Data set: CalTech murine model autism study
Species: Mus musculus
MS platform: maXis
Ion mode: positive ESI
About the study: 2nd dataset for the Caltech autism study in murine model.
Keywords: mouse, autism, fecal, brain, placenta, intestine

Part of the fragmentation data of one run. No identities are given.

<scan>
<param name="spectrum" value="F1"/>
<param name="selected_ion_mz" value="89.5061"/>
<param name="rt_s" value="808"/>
<mz>77.0010 77.9976 82.9958 86.0067 87.0029 88.0048</mz>
<intensity>7.21 36.11 5.78 5.52 100.00 5.91</intensity>
</scan>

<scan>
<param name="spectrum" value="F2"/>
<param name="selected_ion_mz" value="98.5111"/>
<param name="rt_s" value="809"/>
<mz>76.9990 77.0177 77.9996 79.0167 81.9982 82.9962 83.9929 87.0034 89.0003 90.0900 96.0094 97.0082</mz>
<intensity>4.24 4.24 11.27 3.18 3.85 5.57 3.98 100.00 4.78 5.30 7.82 4.78</intensity>
</scan>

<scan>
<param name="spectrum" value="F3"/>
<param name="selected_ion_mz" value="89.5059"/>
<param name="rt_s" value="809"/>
<mz>77.9978 82.9972 86.0051 87.0034</mz>
<intensity>41.43 3.37 7.56 100.00</intensity>
</scan>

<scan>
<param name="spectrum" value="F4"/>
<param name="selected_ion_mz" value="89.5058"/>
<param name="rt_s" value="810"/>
<mz>76.9982 77.9978 86.0050 87.0030</mz>
<intensity>4.43 30.71 6.98 100.00</intensity>
</scan>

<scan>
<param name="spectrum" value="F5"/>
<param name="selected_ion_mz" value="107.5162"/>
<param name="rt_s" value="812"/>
<mz>75.0099 76.9991 78.0126 88.0033 93.0177 97.9507 99.0130 104.0139</mz>
<intensity>72.22 97.22 58.35 66.65 72.22 50.00 69.43 100.00</intensity>
</scan>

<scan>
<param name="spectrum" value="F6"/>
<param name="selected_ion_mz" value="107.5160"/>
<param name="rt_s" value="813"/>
<mz>82.9982 86.0040 87.0049 88.0216 88.9512 97.9494 98.0078 104.0278</mz>
<intensity>85.99 100.00 56.01 54.00 50.00 28.00 64.01 43.99</intensity>
</scan>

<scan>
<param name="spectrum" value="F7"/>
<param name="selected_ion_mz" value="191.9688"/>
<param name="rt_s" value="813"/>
<mz>107.9587 116.9254 123.9671 132.9557 133.9592 134.9242 141.9567 142.9608 146.9727 148.9893 149.9407 150.9345 150.9730 159.0249 161.9997 164.9797 165.9550 167.9487 168.9477 169.9325 179.9776 191.9668</mz>
<intensity>11.94 22.89 13.43 42.29 11.94 12.44 19.40 16.92 11.94 31.35 20.40 100.00 23.88 18.91 14.93 26.86 15.92 12.44 23.88 14.43 22.89 28.86</intensity>
</scan>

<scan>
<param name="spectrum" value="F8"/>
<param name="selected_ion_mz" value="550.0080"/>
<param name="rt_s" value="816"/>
<mz>113.9638 115.9584 133.9690 164.9424 217.8264 247.9279 274.8175 291.9172 321.9377 330.2453 395.9943 462.4677 493.8823 509.1115 525.9933 526.3015 526.4946 526.9884 527.2430 527.4852 527.9944 538.4902</mz>
<intensity>5.20 18.47 12.63 5.94 3.82 8.49 4.88 3.61 4.88 4.46 3.82 4.24 4.88 3.82 6.26 4.03 6.90 100.00 4.35 22.72 6.26 4.78</intensity>
</scan>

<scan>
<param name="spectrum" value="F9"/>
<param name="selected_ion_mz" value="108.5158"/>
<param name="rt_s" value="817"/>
<mz>77.0007 77.9977 82.9966 86.0054 87.0031 90.9472 95.0112 96.0078 98.0094 99.0102 99.9477 100.9408</mz>
<intensity>11.27 40.70 20.89 25.81 100.00 4.00 5.20 32.03 3.34 4.60 4.34 3.34</intensity>
</scan>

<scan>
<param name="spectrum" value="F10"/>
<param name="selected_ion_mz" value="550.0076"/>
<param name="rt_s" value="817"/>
<mz>95.0114 115.9587 133.9690 229.9197 247.9382 394.3919 470.9984 474.8380 474.8756 477.2226 488.8790 496.4794 498.6821 525.9919 526.4916 526.9916 527.4968 527.9842 528.9132 528.9841 538.5015 538.9987</mz>
<intensity>4.33 23.01 9.84 4.24 3.40 3.74 5.01 4.24 3.40 3.99 3.40 5.77 3.40 7.21 5.94 100.00 33.52 5.52 3.65 7.13 13.33 3.40</intensity>
</scan>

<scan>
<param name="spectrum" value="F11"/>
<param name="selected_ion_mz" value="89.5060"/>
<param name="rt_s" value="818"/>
<mz>77.0008 77.9980 82.9963 86.0050 87.0030</mz>
<intensity>3.19 33.33 7.75 7.86 100.00</intensity>
</scan>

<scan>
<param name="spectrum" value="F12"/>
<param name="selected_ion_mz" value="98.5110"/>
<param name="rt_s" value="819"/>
<mz>75.0101 77.9977 82.9958 86.0045 87.0027 88.0033 90.0027 96.0080 96.9940</mz>
<intensity>3.10 29.39 5.80 17.00 100.00 10.10 3.60 31.91 3.10</intensity>
</scan>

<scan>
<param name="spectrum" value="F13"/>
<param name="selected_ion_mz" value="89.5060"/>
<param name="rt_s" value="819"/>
<mz>77.9978 82.9956 86.0053 87.0032</mz>
<intensity>30.37 8.37 13.13 100.00</intensity>
</scan>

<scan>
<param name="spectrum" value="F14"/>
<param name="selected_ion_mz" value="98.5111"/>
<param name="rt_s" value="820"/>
<mz>77.0005 77.9985 78.9998 79.9965 82.9966 86.0052 87.0034 88.0046 90.9456 96.0078 97.0091</mz>
<intensity>3.97 36.96 3.16 3.26 3.05 6.01 100.00 7.03 8.65 24.23 4.99</intensity>
</scan>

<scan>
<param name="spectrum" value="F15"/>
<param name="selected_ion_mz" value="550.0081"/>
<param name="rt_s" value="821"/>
<mz>113.9651 115.9584 133.9689 460.8628 470.9922 517.9949 526.0010 526.9924 527.4969 528.0034 528.9907 538.4992 538.9963</mz>
<intensity>3.17 25.00 15.48 3.46 3.29 5.55 3.00 100.00 14.45 7.31 3.63 7.60 3.52</intensity>
</scan>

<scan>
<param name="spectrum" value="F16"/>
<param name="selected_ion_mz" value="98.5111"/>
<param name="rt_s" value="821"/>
<mz>77.9979 82.9963 86.0051 87.0034 88.0036 96.0094 97.0087</mz>
<intensity>23.29 3.75 3.61 100.00 4.36 10.63 9.54</intensity>
</scan>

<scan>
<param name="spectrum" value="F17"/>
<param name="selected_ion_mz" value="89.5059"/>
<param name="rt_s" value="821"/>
<mz>77.0000 77.9980 82.9966 86.0050 87.0030</mz>
<intensity>3.58 26.88 8.85 11.87 100.00</intensity>
</scan>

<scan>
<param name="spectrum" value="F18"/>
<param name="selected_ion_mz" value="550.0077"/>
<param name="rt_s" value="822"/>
<mz>115.9580 133.9686 166.9346 229.8903 245.9361 321.9207 322.8336 380.8679 394.3452 397.8331 453.9450 474.8309 485.3597 502.9236 508.2622 525.9948 526.8976 526.9924 527.4949 527.9962 538.0021 538.5015</mz>
<intensity>50.29 5.31 5.16 6.63 5.61 7.37 6.49 5.31 5.75 5.16 6.05 6.63 5.16 5.16 5.16 6.79 5.31 100.00 22.86 17.26 7.37 10.91</intensity>
</scan>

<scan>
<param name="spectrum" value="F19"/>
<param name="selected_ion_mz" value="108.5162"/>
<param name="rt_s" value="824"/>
<mz>77.0001 77.9985 81.9989 86.0060 87.0029 95.0120 96.0076 98.0110 99.9459</mz>
<intensity>4.25 37.18 4.84 20.42 100.00 3.93 24.28 4.39 8.58</intensity>
</scan>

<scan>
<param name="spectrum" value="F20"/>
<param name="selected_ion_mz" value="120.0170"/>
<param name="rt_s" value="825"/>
<mz>86.9993 88.0033 89.9609 91.9662 99.9456 101.9491 103.9412 105.0110 107.9457 108.0144 109.0138 110.0178 111.0103 111.9656 112.9775 113.9631 113.9797 114.9805 117.0140 120.0134</mz>
<intensity>5.15 6.34 5.15 3.56 3.17 4.36 6.93 3.96 4.36 100.00 10.89 4.36 6.34 17.43 10.69 8.32 3.37 3.56 13.07 5.35</intensity>
</scan>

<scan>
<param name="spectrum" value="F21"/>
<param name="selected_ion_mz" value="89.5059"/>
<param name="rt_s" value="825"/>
<mz>77.9980 82.9956 86.0052 87.0031</mz>
<intensity>38.16 9.38 4.06 100.00</intensity>
</scan>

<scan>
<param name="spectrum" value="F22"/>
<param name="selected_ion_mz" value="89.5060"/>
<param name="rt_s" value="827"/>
<mz>77.9982 82.9958 86.0048 87.0032</mz>
<intensity>25.42 8.97 4.93 100.00</intensity>
</scan>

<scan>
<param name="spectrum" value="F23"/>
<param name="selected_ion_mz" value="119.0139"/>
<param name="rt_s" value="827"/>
<mz>99.0043 100.9430 107.0173 108.0141 111.9451 111.9688 112.9570 112.9781 113.9621 119.0104</mz>
<intensity>14.29 6.88 48.14 100.00 14.82 10.58 10.05 12.70 64.55 32.27</intensity>
</scan>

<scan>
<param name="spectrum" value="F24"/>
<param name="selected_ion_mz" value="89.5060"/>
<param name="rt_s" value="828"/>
<mz>77.9980 82.9973 86.0052 87.0033</mz>
<intensity>32.59 4.62 5.20 100.00</intensity>
</scan>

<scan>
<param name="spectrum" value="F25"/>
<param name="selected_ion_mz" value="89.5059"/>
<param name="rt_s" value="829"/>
<mz>77.9979 82.9957 86.0050 87.0034</mz>
<intensity>29.88 7.24 8.81 100.00</intensity>
</scan>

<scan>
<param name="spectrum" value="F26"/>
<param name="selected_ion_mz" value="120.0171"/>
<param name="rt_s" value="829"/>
<mz>77.0042 78.0008 89.9638 90.9022 92.8964 97.9499 97.9675 99.0118 100.0080 108.0149 109.0175 109.1270 111.9686 112.9383 112.9777 113.9628 114.9776 117.0097 118.0182</mz>
<intensity>8.92 15.25 7.43 14.12 7.06 33.84 7.81 42.38 10.78 100.00 21.19 4.46 63.57 12.63 50.93 40.89 7.43 7.06 10.78</intensity>
</scan>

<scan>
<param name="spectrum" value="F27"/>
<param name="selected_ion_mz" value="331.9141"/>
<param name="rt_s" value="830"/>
<mz>174.9060 180.8401 187.1535 200.8688 202.8622 204.8930 205.8950 218.8689 236.8776 240.9085 245.8900 246.8700 254.8868 264.8759 268.9051 281.9157 284.8503 289.9140 307.8978 308.8956 309.8594 309.9042</mz>
<intensity>20.75 19.81 20.29 36.33 19.81 32.08 18.87 43.41 27.83 21.70 25.00 22.17 82.57 23.58 23.11 28.78 18.40 22.17 19.81 24.52 23.58 100.00</intensity>
</scan>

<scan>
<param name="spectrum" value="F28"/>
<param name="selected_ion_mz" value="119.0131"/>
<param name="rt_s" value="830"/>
<mz>89.9647 94.9467 96.0083 99.0097 104.9397 108.0122 110.9806 111.9708 112.9743 113.9604 117.0136</mz>
<intensity>8.94 11.79 39.85 11.38 14.23 100.00 8.54 27.25 24.39 23.18 27.25</intensity>
</scan>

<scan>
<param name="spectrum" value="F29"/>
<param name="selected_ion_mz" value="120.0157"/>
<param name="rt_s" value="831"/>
<mz>89.9639 95.9156 97.0053 97.9563 99.0106 100.0098 107.9416 108.0143 108.9395 109.0120 109.0363 111.9662 112.9750 113.9620 114.9824 115.9404 117.0133 118.0128</mz>
<intensity>9.62 3.81 4.17 6.90 13.61 3.99 4.54 100.00 4.17 11.98 8.17 14.70 5.99 26.86 4.72 5.08 8.17 5.26</intensity>
</scan>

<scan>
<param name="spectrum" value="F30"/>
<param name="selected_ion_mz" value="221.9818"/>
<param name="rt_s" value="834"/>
<mz>95.9737 97.9638 131.9704 135.9551 139.9631 141.9578 145.9721 157.9567 158.9767 159.9672 160.9342 160.9640 160.9901 174.9833 178.9709 182.9610 182.9855 199.9976 200.9365 200.9695 207.9413 212.0303</mz>
<intensity>8.50 25.81 9.15 7.19 39.55 100.00 13.07 9.80 8.17 90.53 7.84 7.51 8.50 8.50 9.48 8.50 17.65 8.50 11.44 14.71 7.51 7.84</intensity>
</scan>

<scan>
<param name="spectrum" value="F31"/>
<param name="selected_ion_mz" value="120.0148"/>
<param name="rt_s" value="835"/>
<mz>97.0125 97.9520 99.0087 100.0066 103.9424 107.9458 108.0134 109.0171 110.9683 111.9664 112.9785 113.9624 116.9978</mz>
<intensity>9.91 14.38 7.99 7.67 6.39 6.39 100.00 24.91 8.95 13.73 32.28 37.38 14.70</intensity>
</scan>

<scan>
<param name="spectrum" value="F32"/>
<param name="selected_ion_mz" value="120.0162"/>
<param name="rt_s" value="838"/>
<mz>84.9593 89.9629 96.9399 97.9527 99.0031 99.0567 99.9569 108.0132 109.0140 110.9094 111.9661 113.9609 114.9638 114.9756 115.9373</mz>
<intensity>3.28 5.98 4.63 5.60 10.42 3.09 5.21 100.00 13.51 4.05 11.97 17.37 7.34 11.20 3.86</intensity>
</scan>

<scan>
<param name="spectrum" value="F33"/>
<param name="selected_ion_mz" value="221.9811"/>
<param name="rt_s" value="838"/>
<mz>88.8784 97.9675 116.9753 131.9866 134.9601 135.9562 138.9684 139.9600 140.0011 141.9567 157.9689 158.9710 159.9690 162.9093 164.9055 174.9903 178.1192 182.9857 193.0086 208.9614 213.8696 216.9814</mz>
<intensity>11.11 28.78 14.53 12.82 11.11 12.25 8.83 16.53 9.69 100.00 14.25 9.12 20.23 7.98 9.97 12.54 9.12 33.06 9.12 10.83 12.54 9.69</intensity>
</scan>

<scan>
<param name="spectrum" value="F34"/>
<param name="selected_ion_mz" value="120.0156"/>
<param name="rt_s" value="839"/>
<mz>79.9411 96.0085 99.0085 105.9561 107.9421 107.9724 108.0128 109.0083 109.9636 111.9664 112.9801 113.9593 114.9760 115.9817</mz>
<intensity>3.82 7.64 28.17 4.73 4.18 4.00 100.00 7.09 4.18 24.91 12.18 19.46 4.91 4.18</intensity>
</scan>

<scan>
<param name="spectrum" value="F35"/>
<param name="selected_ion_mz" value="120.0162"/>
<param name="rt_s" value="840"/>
<mz>74.9520 89.9604 90.0020 90.9012 96.0097 99.0081 100.0119 103.9452 108.0145 109.0177 111.9689 112.9780 113.9622 114.9783 116.9804 116.9939 117.0159</mz>
<intensity>7.97 6.04 12.08 6.59 7.14 8.24 6.32 4.94 100.00 11.81 14.56 17.31 33.52 10.44 6.04 6.87 9.06</intensity>
</scan>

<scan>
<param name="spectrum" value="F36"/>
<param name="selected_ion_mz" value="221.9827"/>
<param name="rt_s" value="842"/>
<mz>113.9609 115.9740 116.9709 132.9581 134.9781 136.0618 139.9628 139.9992 141.9555 156.9304 158.9759 159.9651 160.9661 175.9788 177.9834 178.1548 180.9867 181.9883 182.9816 189.9806 205.0232 211.8561</mz>
<intensity>12.56 11.60 20.78 10.63 12.56 12.08 41.55 30.91 100.00 15.45 19.81 56.98 15.45 42.50 11.11 11.60 22.71 11.11 18.36 16.43 11.60 15.45</intensity>
</scan>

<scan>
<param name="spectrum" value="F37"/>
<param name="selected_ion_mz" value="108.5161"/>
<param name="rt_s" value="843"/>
<mz>76.9973 77.8727 77.9977 86.0060 87.0029 89.0094 95.0131 96.0083 97.0015 98.0111 99.9464 100.9438 105.0121</mz>
<intensity>3.39 4.03 28.96 19.51 100.00 3.39 6.79 28.74 7.53 6.89 9.33 4.67 6.15</intensity>
</scan>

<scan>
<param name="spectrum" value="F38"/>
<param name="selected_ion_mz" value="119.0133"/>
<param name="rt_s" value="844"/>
<mz>99.0056 107.0170 108.0131 110.9790 112.9777 113.9624 116.0200</mz>
<intensity>12.10 14.65 100.00 10.19 33.78 27.40 28.04</intensity>
</scan>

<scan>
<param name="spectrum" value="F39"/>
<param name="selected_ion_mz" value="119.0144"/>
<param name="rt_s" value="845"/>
<mz>74.9522 94.9328 102.0090 105.0140 108.0128 108.9602 111.9734 113.9366 113.9631 116.0276 117.0215 119.0133</mz>
<intensity>10.31 11.50 7.54 12.69 100.00 7.54 21.82 5.95 9.52 17.06 11.90 41.26</intensity>
</scan>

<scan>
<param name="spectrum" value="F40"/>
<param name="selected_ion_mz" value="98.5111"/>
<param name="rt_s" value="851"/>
<mz>77.9975 83.9965 87.0038 88.0071 90.0060 90.9481 95.0115 96.0083 96.9315 97.0083</mz>
<intensity>48.32 4.93 100.00 7.28 8.57 4.16 13.50 65.48 4.68 12.99</intensity>
</scan>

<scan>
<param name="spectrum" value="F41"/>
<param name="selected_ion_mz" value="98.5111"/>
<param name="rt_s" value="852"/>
<mz>77.9929 82.9960 86.0071 87.0024 90.9501 96.0085</mz>
<intensity>9.75 5.57 6.96 100.00 7.19 16.00</intensity>
</scan>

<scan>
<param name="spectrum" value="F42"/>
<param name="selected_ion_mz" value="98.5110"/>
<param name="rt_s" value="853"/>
<mz>77.9971 82.9971 86.0061 87.0038 88.0053 90.9461 96.0098</mz>
<intensity>31.81 10.69 9.09 100.00 10.16 5.35 22.46</intensity>
</scan>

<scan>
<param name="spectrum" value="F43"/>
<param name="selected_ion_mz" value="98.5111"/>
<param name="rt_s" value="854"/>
<mz>78.9981 79.9962 82.9961 87.0035 88.0051 92.0000 96.0091 96.9983</mz>
<intensity>8.12 7.81 7.81 100.00 10.00 11.88 10.00 8.12</intensity>
</scan>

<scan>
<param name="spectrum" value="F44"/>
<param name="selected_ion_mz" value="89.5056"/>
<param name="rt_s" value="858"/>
<mz>77.9977 79.0168 82.9936 86.0048 87.0032</mz>
<intensity>24.82 3.50 7.95 8.59 100.00</intensity>
</scan>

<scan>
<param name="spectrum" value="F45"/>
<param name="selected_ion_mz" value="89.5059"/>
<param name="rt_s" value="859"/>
<mz>76.9990 77.9973 82.9970 86.0062 86.9400 87.0036</mz>
<intensity>4.49 35.23 10.34 20.41 3.54 100.00</intensity>
</scan>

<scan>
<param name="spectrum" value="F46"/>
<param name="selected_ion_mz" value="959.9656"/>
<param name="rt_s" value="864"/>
<mz>204.0866 468.9000 516.7803 587.6124 626.0915 651.8738 678.9713 698.6098 699.1994 719.7207 753.0261 771.1406 802.3748 825.7123 826.2408 830.1921 839.7975 842.6512 851.9741 940.9764 957.9954 959.9753</mz>
<intensity>13.94 17.31 13.46 12.50 10.58 14.43 11.06 16.35 19.23 12.98 14.43 12.02 13.46 12.02 10.58 14.90 15.38 10.10 11.54 11.54 33.64 100.00</intensity>
</scan>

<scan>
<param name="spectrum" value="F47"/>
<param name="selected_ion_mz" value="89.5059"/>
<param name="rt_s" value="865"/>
<mz>77.9985 82.9990 86.0065 87.0031</mz>
<intensity>59.81 17.60 17.60 100.00</intensity>
</scan>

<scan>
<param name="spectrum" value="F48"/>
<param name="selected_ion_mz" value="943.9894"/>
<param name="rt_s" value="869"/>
<mz>279.8647 343.8332 356.3207 407.0658 468.6654 495.2130 507.5000 606.6820 630.8512 651.4320 668.6498 693.9319 695.7751 726.8189 753.2079 759.2689 790.5509 805.2258 809.7987 811.7558 816.9329 943.9836</mz>
<intensity>12.22 9.95 14.93 14.48 7.69 9.05 10.86 8.14 9.95 13.57 10.86 10.86 9.50 7.24 10.41 11.31 9.05 8.14 9.50 8.14 7.24 100.00</intensity>
</scan>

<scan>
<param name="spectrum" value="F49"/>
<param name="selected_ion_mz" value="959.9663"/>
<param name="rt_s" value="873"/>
<mz>277.3060 357.8723 405.8467 432.9006 447.3902 468.3367 566.7994 632.7537 651.7001 661.7773 662.8295 690.2939 691.6906 715.8163 735.7653 785.4578 789.9869 853.0601 886.2282 922.0063 949.9974 959.9725</mz>
<intensity>9.68 12.45 9.68 11.52 18.43 11.98 12.45 12.90 9.68 12.90 13.83 9.68 11.06 11.52 14.75 9.68 9.68 10.14 11.06 39.16 10.60 100.00</intensity>
</scan>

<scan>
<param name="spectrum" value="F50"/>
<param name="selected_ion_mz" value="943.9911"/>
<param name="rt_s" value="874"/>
<mz>135.0005 381.7599 487.7202 517.6660 551.7250 570.2847 591.2160 592.8472 634.2798 645.6926 646.6678 654.2278 657.7925 696.7937 738.1365 759.0955 763.7112 786.0959 803.7490 808.8025 826.5660 943.9857</mz>
<intensity>9.85 7.88 10.35 10.35 11.82 13.79 7.88 11.82 19.21 14.78 10.35 14.78 9.85 11.33 8.87 13.31 8.87 15.76 7.88 8.37 19.21 100.00</intensity>
</scan>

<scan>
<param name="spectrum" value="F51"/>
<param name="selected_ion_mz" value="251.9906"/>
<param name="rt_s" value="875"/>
<mz>115.9581 132.1066 134.9713 151.9330 153.9758 167.9140 168.9228 171.9600 178.9173 185.9243 187.9334 190.8785 191.0191 191.9927 203.9352 209.9284 210.9304 210.9751 211.9177 212.9974 227.9359 232.9901</mz>
<intensity>14.95 17.76 12.62 13.09 14.95 49.54 25.71 14.49 16.82 29.44 16.82 14.95 23.83 18.69 38.31 31.79 17.29 27.56 11.68 14.95 100.00 11.21</intensity>
</scan>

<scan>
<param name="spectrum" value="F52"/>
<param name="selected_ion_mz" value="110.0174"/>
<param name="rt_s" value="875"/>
<mz>85.9994 87.0025 88.0039 90.0052 95.0135 96.0093</mz>
<intensity>48.27 75.88 100.00 51.71 44.82 37.94</intensity>
</scan>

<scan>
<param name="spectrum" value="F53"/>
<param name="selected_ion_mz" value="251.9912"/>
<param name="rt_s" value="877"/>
<mz>109.0990 129.9417 139.0300 140.9655 157.0191 168.9275 170.9177 172.9717 173.9294 176.8976 178.9202 185.9257 186.9324 189.8975 191.0165 203.9341 205.0369 209.9225 227.9362 242.9045 245.9494 247.0782</mz>
<intensity>9.70 12.66 18.14 17.30 10.55 16.03 9.70 10.55 12.24 12.66 11.40 18.57 21.09 11.82 16.46 19.84 11.82 25.73 100.00 21.52 33.33 12.24</intensity>
</scan>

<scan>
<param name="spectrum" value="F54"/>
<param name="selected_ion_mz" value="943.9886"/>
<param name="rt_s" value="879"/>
<mz>135.0052 369.8122 396.6505 400.9862 435.8763 494.9248 557.1849 572.8651 577.8847 601.8771 630.0840 671.7548 768.7800 776.7953 800.4453 802.7056 802.7633 840.7132 845.6901 899.1102 929.3588 943.9928</mz>
<intensity>6.97 5.88 5.01 3.49 5.66 10.02 6.76 5.66 4.79 3.49 4.36 4.36 4.57 3.49 4.36 4.36 4.79 5.88 3.92 4.14 5.01 100.00</intensity>
</scan>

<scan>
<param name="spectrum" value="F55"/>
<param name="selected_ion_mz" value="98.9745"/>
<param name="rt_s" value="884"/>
<mz>83.9993 87.0020 90.9459 98.9746</mz>
<intensity>4.89 8.45 3.56 100.00</intensity>
</scan>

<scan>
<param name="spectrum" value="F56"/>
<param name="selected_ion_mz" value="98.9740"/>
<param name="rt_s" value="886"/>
<mz>78.9977 98.9727</mz>
<intensity>4.04 100.00</intensity>
</scan>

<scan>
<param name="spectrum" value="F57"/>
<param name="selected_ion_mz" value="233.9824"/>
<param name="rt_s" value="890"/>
<mz>88.9463 130.9993 132.9576 133.0942 142.9513 148.9747 149.9580 150.9690 153.9788 166.9888 173.9567 174.9952 188.9846 189.0029 189.0327 191.9694 192.0392 192.9732 209.9817 211.0938 218.9360 225.0350</mz>
<intensity>10.25 9.16 42.85 9.16 8.79 15.75 12.82 26.73 10.99 10.99 32.96 9.16 12.82 13.18 22.71 100.00 11.72 32.96 27.47 9.16 9.52 15.75</intensity>
</scan>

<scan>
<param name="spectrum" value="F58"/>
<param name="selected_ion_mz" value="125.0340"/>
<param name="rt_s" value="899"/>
<mz>78.0322 80.0477 81.0124 84.0438 84.9600 97.0343 99.9448 101.0063 106.0277 111.0022 116.9485 123.0540</mz>
<intensity>7.52 27.89 5.76 6.64 18.81 6.86 4.87 5.31 4.65 4.87 8.19 100.00</intensity>
</scan>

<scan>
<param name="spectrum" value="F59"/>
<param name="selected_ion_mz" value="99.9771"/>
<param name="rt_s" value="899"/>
<mz>77.9987 80.0068 90.9473 97.0103 99.9740</mz>
<intensity>58.82 58.82 54.91 94.10 100.00</intensity>
</scan>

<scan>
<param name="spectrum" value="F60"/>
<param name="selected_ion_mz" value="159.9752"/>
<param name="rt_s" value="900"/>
<mz>76.0328 80.9449 90.9654 95.9748 97.9697 98.9745 100.9391 103.9472 116.9844 118.9818 126.9671 128.0668 128.9496 134.9368 134.9915 143.0541 144.9513 145.0078 153.0097 158.1525</mz>
<intensity>4.08 4.37 4.66 3.20 4.66 100.00 4.51 3.78 37.99 3.20 10.77 4.95 4.08 3.06 5.68 4.66 4.08 4.08 4.66 7.14</intensity>
</scan>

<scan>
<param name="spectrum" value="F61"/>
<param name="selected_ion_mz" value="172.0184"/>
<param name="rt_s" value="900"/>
<mz>87.0026 87.9838 90.9010 100.9416 100.9916 111.9822 112.0308 116.9171 121.0041 124.9560 125.0249 128.9837 129.9941 131.9716 132.9571 139.9832 142.9512 149.9441 150.9670 155.9734 158.9900 159.9449</mz>
<intensity>10.48 11.35 12.23 36.67 28.39 31.45 20.52 11.79 16.16 13.54 14.42 32.32 11.35 22.27 63.33 11.35 24.89 13.10 49.34 100.00 13.54 11.79</intensity>
</scan>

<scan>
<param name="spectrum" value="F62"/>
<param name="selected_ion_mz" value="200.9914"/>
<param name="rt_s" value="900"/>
<mz>90.9480 98.9747 116.9849 118.9624 119.0192 126.9626 134.9543 134.9947 140.0011 156.9602 156.9730 157.9725 158.0150 158.9886 159.9676 169.9417 175.9838 177.0037 177.9830 181.9891 195.0178 198.9709</mz>
<intensity>4.85 100.00 38.92 5.02 3.35 3.43 3.68 5.36 6.45 3.18 4.60 17.32 5.36 13.48 8.37 3.26 11.80 9.20 5.94 3.26 12.47 4.02</intensity>
</scan>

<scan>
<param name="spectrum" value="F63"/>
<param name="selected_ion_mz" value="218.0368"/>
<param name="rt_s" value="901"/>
<mz>90.9485 98.9745 100.9445 111.9837 116.9846 132.9575 134.9587 142.9533 144.0925 150.9691 155.9730 156.9756 159.0052 168.9166 173.9597 173.9837 174.9688 176.9993 191.9686 192.9790 193.0043 210.9861</mz>
<intensity>19.40 66.65 22.95 24.87 25.95 66.94 10.93 40.99 10.66 59.03 100.00 16.66 11.20 10.66 14.76 57.37 26.78 11.75 15.58 28.15 13.66 11.20</intensity>
</scan>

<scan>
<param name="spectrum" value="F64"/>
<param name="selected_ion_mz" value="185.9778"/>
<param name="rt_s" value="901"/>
<mz>77.0352 84.9595 85.0633 98.9740 99.9804 112.9527 113.9637 116.9855 119.9634 125.9877 128.9822 139.0152 141.0097 143.9557 145.0071 160.0604 162.9097 163.0187 163.9643 165.0064 181.0291 184.0939</mz>
<intensity>10.22 28.44 9.58 100.00 9.91 10.86 30.03 35.13 9.58 10.86 9.91 9.58 10.54 10.54 20.76 10.22 12.78 36.74 9.91 14.06 16.93 10.86</intensity>
</scan>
